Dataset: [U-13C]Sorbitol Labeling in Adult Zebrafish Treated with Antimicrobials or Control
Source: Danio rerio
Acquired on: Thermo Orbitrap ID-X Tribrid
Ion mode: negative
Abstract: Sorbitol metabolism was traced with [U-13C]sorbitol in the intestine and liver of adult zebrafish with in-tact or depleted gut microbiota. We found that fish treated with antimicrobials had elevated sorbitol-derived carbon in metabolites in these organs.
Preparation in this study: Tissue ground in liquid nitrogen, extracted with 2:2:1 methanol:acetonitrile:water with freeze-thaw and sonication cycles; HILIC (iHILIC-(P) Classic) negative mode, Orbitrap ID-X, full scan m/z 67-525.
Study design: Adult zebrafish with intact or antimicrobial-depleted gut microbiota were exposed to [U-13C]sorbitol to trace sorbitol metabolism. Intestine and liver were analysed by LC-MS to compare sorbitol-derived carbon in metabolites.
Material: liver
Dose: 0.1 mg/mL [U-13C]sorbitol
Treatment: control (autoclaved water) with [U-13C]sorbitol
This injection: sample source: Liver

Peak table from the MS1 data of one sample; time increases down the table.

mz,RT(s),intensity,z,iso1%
174.957,5,6.3e4,-,-
78.959,5,5.8e4,-,-
287.994,5,1.8e4,-,-
72.993,5,1.5e4,-,-
80.975,5,8.1e3,-,-
194.974,5,7.5e3,-,-
154.942,5,5.8e3,-,-
171.958,5,4.1e3,-,-
219.175,5,3.8e3,-,-
245.983,5,3.4e3,-,-
123.902,5,1.1e5,-,-
114.936,5,7.8e4,-,-
116.934,5,2.1e4,-,-
167.937,5,1.3e4,-,-
147.946,5,8.4e3,-,-
170.949,5,7.6e3,-,-
295.191,5,6.1e3,1,24
96.960,5,4.7e3,-,-
127.897,5,4.6e3,-,-
212.834,5,3.9e3,-,-
149.944,5,3.8e3,-,-
140.938,5,3.8e3,-,-
232.978,5,3.2e3,-,-
110.940,5,3.0e3,-,-
156.991,6,1.1e5,1,2
68.996,6,5.9e4,-,-
125.900,6,3.8e4,-,-
248.973,6,1.3e4,-,-
172.958,6,8.0e3,-,-
109.942,6,5.8e3,-,-
212.979,6,5.7e3,-,-
168.989,6,5.7e3,-,-
184.937,6,4.5e3,-,-
139.938,6,4.2e3,-,-
241.217,7,3.6e3,-,-
109.041,7,3.5e3,-,-
85.029,7,3.3e3,-,-
116.929,8,9.7e4,-,-
96.970,8,4.6e4,-,-
125.900,8,1.9e4,-,-
103.040,8,7.1e3,-,-
109.942,8,3.5e3,-,-
325.184,8,3.3e3,-,-
163.985,8,3.3e3,-,-
119.947,8,3.2e3,-,-
160.935,8,3.2e3,-,-
162.986,8,3.1e3,-,-
256.238,9,3.3e3,-,-
68.996,10,6.1e4,-,-
121.029,10,8.2e3,1,10
157.123,11,7.4e4,-,-
151.043,11,3.4e3,-,-
117.928,12,4.6e3,-,-
118.918,13,5.0e3,-,-
146.025,14,1.2e4,-,-
127.001,14,5.0e3,-,-
151.043,14,4.4e3,-,-
143.021,14,3.8e3,-,-
68.996,15,4.4e4,-,-
101.061,15,1.0e4,-,-
105.989,16,9.1e3,-,-
98.025,16,3.2e3,-,-
173.423,16,3.1e3,-,-
223.020,16,3.0e3,-,-
143.108,19,1.4e4,1,8
162.940,19,3.1e3,-,-
114.936,19,1.4e4,-,-
138.019,19,3.4e3,-,-
119.037,20,1.5e4,-,-
158.939,22,7.0e3,-,-
194.905,22,5.1e3,-,-
126.031,22,3.6e3,-,-
136.892,22,3.2e4,-,-
135.895,23,6.9e3,-,-
76.970,23,4.8e3,-,-
143.991,24,8.6e3,-,-
94.981,24,5.8e4,-,-
156.001,24,6.5e3,-,-
106.041,24,3.9e3,-,-
147.947,24,3.1e3,-,-
102.056,24,3.1e3,-,-
116.929,25,8.8e4,-,-
161.913,26,1.1e4,-,-
151.043,27,5.3e3,-,-
231.943,27,4.1e3,-,-
117.929,27,3.1e3,-,-
113.000,27,3.7e3,-,-
99.007,27,3.1e3,-,-
129.092,28,3.2e3,-,-
116.935,31,3.7e3,-,-
180.031,33,3.4e3,-,-
128.010,35,3.8e3,-,-
115.040,37,5.8e3,-,-
73.030,38,4.2e4,1,3
88.004,38,5.9e3,-,-
120.038,39,2.7e4,-,-
112.052,40,2.0e4,-,-
128.035,40,8.3e3,-,-
89.024,42,7.5e4,-,-
114.936,42,9.7e3,-,-
151.043,42,5.2e3,-,-
127.002,42,3.8e3,-,-
94.981,43,6.6e4,-,-
156.998,44,4.7e3,-,-
121.031,45,4.5e3,-,-
110.025,45,3.7e3,-,-
103.040,46,2.1e4,-,-
141.013,46,3.1e3,-,-
120.038,46,2.6e4,-,-
101.024,46,9.4e3,-,-
134.895,48,7.1e4,-,-
87.045,48,4.1e3,-,-
124.040,48,4.1e3,-,-
111.020,49,3.0e3,-,-
102.056,50,3.2e3,-,-
116.072,51,9.8e3,-,-
146.969,51,5.2e3,-,-
87.003,51,4.6e3,-,-
94.981,52,6.9e4,-,-
151.043,52,4.7e3,-,-
124.984,52,4.4e3,-,-
73.030,52,5.0e4,-,-
76.970,52,7.0e3,-,-
99.020,52,4.2e3,-,-
116.972,53,4.3e3,-,-
134.895,56,5.1e4,-,-
116.929,57,4.3e4,-,-
114.936,57,6.7e3,-,-
119.947,58,1.1e4,-,-
131.035,58,3.9e3,-,-
114.019,58,3.1e3,-,-
88.040,59,6.8e3,-,-
110.025,59,3.1e3,-,-
151.043,60,5.0e3,-,-
130.087,60,1.6e4,-,-
89.025,61,6.3e4,-,-
114.936,61,7.7e3,-,-
102.056,61,4.7e3,-,-
76.970,62,4.7e3,-,-
102.056,62,3.1e3,-,-
99.006,64,3.7e3,-,-
121.944,64,3.1e3,-,-
112.987,65,6.5e3,-,-
151.043,66,5.7e3,-,-
112.999,66,1.0e4,-,-
132.868,66,6.0e3,-,-
94.981,67,7.2e4,-,-
87.009,67,7.8e3,-,-
115.040,67,3.1e3,-,-
112.052,67,1.9e4,1,4
114.936,67,7.7e3,-,-
135.971,69,4.0e3,-,-
154.087,69,3.2e3,-,-
182.989,69,1.1e5,1,2
356.171,69,8.3e3,-,-
243.009,69,8.1e3,-,-
159.066,69,3.2e3,-,-
160.935,69,3.0e3,-,-
507.315,70,1.9e4,1,28
495.315,70,8.4e3,1,33
489.277,70,8.0e3,1,27
143.035,70,7.5e3,-,-
498.930,70,7.1e3,-,-
441.224,70,5.9e3,-,-
179.046,70,4.9e3,-,-
775.528,70,4.5e3,1,36
727.528,70,4.0e3,1,46
773.512,70,3.6e3,1,67
747.497,71,2.7e4,1,48
701.512,71,2.0e4,1,44
417.322,71,1.3e4,-,-
465.304,71,1.2e4,1,40
699.497,71,8.4e3,1,39
352.213,71,6.6e3,-,-
525.325,71,6.5e3,1,30
771.497,71,3.6e3,1,56
725.512,71,3.5e3,1,43
321.210,71,3.5e3,-,-
298.943,72,4.2e4,1,3
721.481,72,1.1e4,1,40
317.139,72,7.4e3,1,21
773.533,72,2.6e4,1,46
279.163,72,5.8e3,-,-
294.181,72,4.9e3,-,-
747.518,73,1.9e4,1,45
771.518,73,1.3e4,1,42
745.481,73,7.4e3,1,40
319.158,73,5.4e3,-,-
435.348,73,5.4e3,-,-
703.552,73,5.0e3,1,48
743.465,73,4.9e3,1,39
590.388,73,4.2e3,1,49
297.153,73,8.6e4,1,9
699.520,73,7.0e4,1,48
239.067,73,3.6e4,1,10
653.536,73,3.5e4,1,36
719.466,73,2.7e4,1,43
651.520,73,2.6e4,1,40
673.505,73,2.6e4,1,46
249.149,73,2.2e4,1,14
217.003,73,1.5e4,-,-
725.536,73,1.3e4,1,46
723.520,73,1.1e4,-,-
677.536,73,1.1e4,1,47
693.450,73,9.5e3,1,40
727.551,73,9.1e3,1,48
697.505,73,9.0e3,1,49
673.481,73,8.5e3,1,39
745.503,73,7.1e3,1,61
383.353,73,6.5e3,-,-
680.555,73,5.2e3,-,-
671.466,73,5.1e3,-,-
369.337,73,4.9e3,-,-
627.521,73,3.3e3,-,-
120.038,74,5.1e4,-,-
239.059,74,2.2e4,-,-
596.526,74,1.1e4,1,40
724.524,74,8.7e3,-,-
589.414,74,8.4e3,1,36
675.520,74,8.3e3,1,59
96.970,74,7.4e3,-,-
429.373,74,6.5e3,-,-
367.358,74,6.4e3,-,-
606.411,74,6.2e3,-,-
679.552,74,5.1e3,-,-
223.028,74,5.0e3,-,-
716.620,74,4.9e3,-,-
355.322,74,4.8e3,-,-
111.020,74,4.2e3,-,-
649.505,74,3.8e3,-,-
625.505,74,3.2e3,-,-
165.041,74,2.2e4,-,-
339.327,74,8.8e3,-,-
388.253,74,3.8e3,-,-
101.025,74,3.7e3,-,-
191.107,74,3.6e3,-,-
261.026,75,6.7e4,1,10
362.237,75,1.4e4,1,21
409.236,75,1.2e4,1,40
434.237,75,1.2e4,1,27
423.221,75,9.2e3,-,-
408.221,75,7.9e3,-,-
337.310,75,6.5e3,-,-
365.341,75,5.4e3,-,-
277.144,75,3.3e3,-,-
311.295,75,2.3e4,1,24
313.078,75,1.7e4,-,-
355.264,75,1.3e4,-,-
295.191,75,9.1e3,-,-
229.054,75,8.6e3,-,-
655.473,75,8.3e3,1,41
121.039,75,7.7e3,-,-
363.251,75,7.6e3,-,-
489.395,75,6.2e3,-,-
390.268,75,5.1e3,-,-
314.077,75,4.2e3,-,-
407.247,75,4.0e3,-,-
191.180,75,3.5e3,-,-
475.379,75,3.2e3,-,-
309.280,76,9.9e4,1,18
331.264,76,6.5e4,1,23
461.291,76,5.8e4,1,26
415.307,76,3.3e4,1,36
349.275,76,3.3e4,1,26
295.264,76,2.0e4,1,20
297.279,76,2.0e4,1,17
363.209,76,1.8e4,1,28
315.233,76,1.4e4,1,22
341.269,76,1.2e4,-,-
81.808,76,1.0e4,-,-
377.236,76,8.6e3,-,-
390.228,76,8.0e3,-,-
70.312,76,7.7e3,-,-
351.221,76,6.3e3,-,-
253.144,76,5.9e3,-,-
325.218,76,5.3e3,-,-
321.243,76,5.0e3,-,-
75.735,76,4.8e3,-,-
134.866,76,4.5e3,-,-
82.060,76,4.4e3,-,-
75.305,76,3.7e3,-,-
337.236,76,3.6e3,-,-
70.816,76,3.6e3,-,-
379.252,76,3.6e3,-,-
178.051,76,3.5e3,-,-
82.059,76,3.3e3,-,-
284.239,76,3.2e3,-,-
389.291,76,2.3e4,1,30
605.407,76,1.9e4,-,-
357.280,76,1.6e4,1,34
435.275,76,1.4e4,1,35
396.348,76,1.3e4,1,33
173.424,76,1.3e4,-,-
81.809,76,1.3e4,-,-
171.102,76,1.1e4,-,-
445.368,76,1.1e4,1,46
609.488,76,8.8e3,-,-
386.237,76,8.7e3,-,-
343.285,76,7.6e3,-,-
563.505,76,6.7e3,1,45
463.307,76,6.6e3,1,36
187.097,76,5.6e3,-,-
339.254,76,5.3e3,-,-
375.221,76,4.9e3,-,-
70.817,76,4.2e3,-,-
565.520,76,3.8e3,-,-
317.225,76,3.5e3,-,-
277.217,77,9.5e4,1,19
269.248,77,9.0e4,1,16
267.232,77,3.0e4,1,21
367.213,77,1.8e4,1,22
413.291,77,1.8e4,-,-
205.159,77,1.5e4,-,-
70.313,77,1.3e4,-,-
257.139,77,1.3e4,-,-
537.489,77,9.0e3,1,32
247.170,77,7.8e3,-,-
242.176,77,6.8e3,-,-
69.809,77,6.6e3,-,-
561.488,77,6.3e3,-,-
437.291,77,6.2e3,-,-
412.343,77,5.2e3,-,-
75.304,77,3.6e3,-,-
143.071,77,3.2e3,-,-
315.209,77,3.1e3,-,-
315.254,77,1.4e4,1,35
112.052,77,1.0e4,-,-
297.243,77,9.3e3,-,-
275.201,77,5.8e3,-,-
87.009,77,5.1e3,-,-
196.142,77,5.1e3,-,-
418.325,77,5.0e3,-,-
354.174,77,4.8e3,-,-
311.186,77,4.2e3,-,-
69.808,77,4.2e3,-,-
145.050,77,4.1e3,-,-
251.201,77,3.8e3,-,-
167.144,77,3.4e3,-,-
116.072,77,3.1e3,-,-
253.217,78,1.0e5,1,14
241.217,78,5.6e4,1,13
305.179,78,3.6e4,1,17
473.218,78,3.4e4,1,30
265.217,78,8.7e3,-,-
225.149,78,8.5e3,-,-
233.154,78,8.0e3,-,-
115.076,78,5.9e3,-,-
583.473,78,5.6e3,-,-
499.310,78,4.6e3,-,-
535.473,78,3.3e3,-,-
211.134,78,1.7e4,-,-
249.152,78,6.1e3,-,-
938.590,78,4.0e3,-,-
223.134,78,3.2e3,-,-
195.139,79,4.7e4,-,-
295.228,79,4.7e3,-,-
227.202,79,9.1e4,1,11
197.118,79,7.7e3,-,-
918.623,79,4.3e3,-,-
917.611,79,3.4e3,-,-
890.591,80,6.6e4,1,51
888.576,80,5.3e4,1,57
892.607,80,4.7e4,1,63
850.597,80,9.3e3,1,62
850.560,80,7.0e3,-,-
936.576,80,6.6e3,1,61
291.160,80,5.8e3,-,-
876.576,80,4.6e3,-,-
880.606,80,4.4e3,-,-
212.137,80,4.1e3,-,-
328.158,80,3.2e3,-,-
213.186,80,9.6e4,-,-
844.607,80,4.0e4,1,48
910.559,80,1.5e4,-,-
816.554,80,1.4e4,1,39
285.207,80,1.3e4,-,-
878.592,80,1.3e4,-,-
281.242,80,1.2e4,-,-
774.543,80,7.5e3,1,39
96.066,80,6.4e3,-,-
852.575,80,6.0e3,-,-
833.611,80,4.5e3,-,-
872.638,80,3.4e3,-,-
813.528,80,3.4e3,-,-
295.155,80,3.1e3,-,-
860.544,80,7.6e3,-,-
119.032,80,6.5e3,-,-
772.529,80,6.1e3,-,-
914.590,80,4.7e3,-,-
225.186,80,4.5e3,-,-
326.143,80,3.9e3,-,-
209.154,80,3.8e3,-,-
786.508,81,5.0e4,1,52
862.560,81,3.7e4,1,52
193.159,81,8.1e3,-,-
804.555,81,6.0e3,1,82
899.565,81,5.5e3,-,-
830.592,81,5.0e3,1,61
225.150,81,4.7e3,-,-
916.607,81,4.3e3,-,-
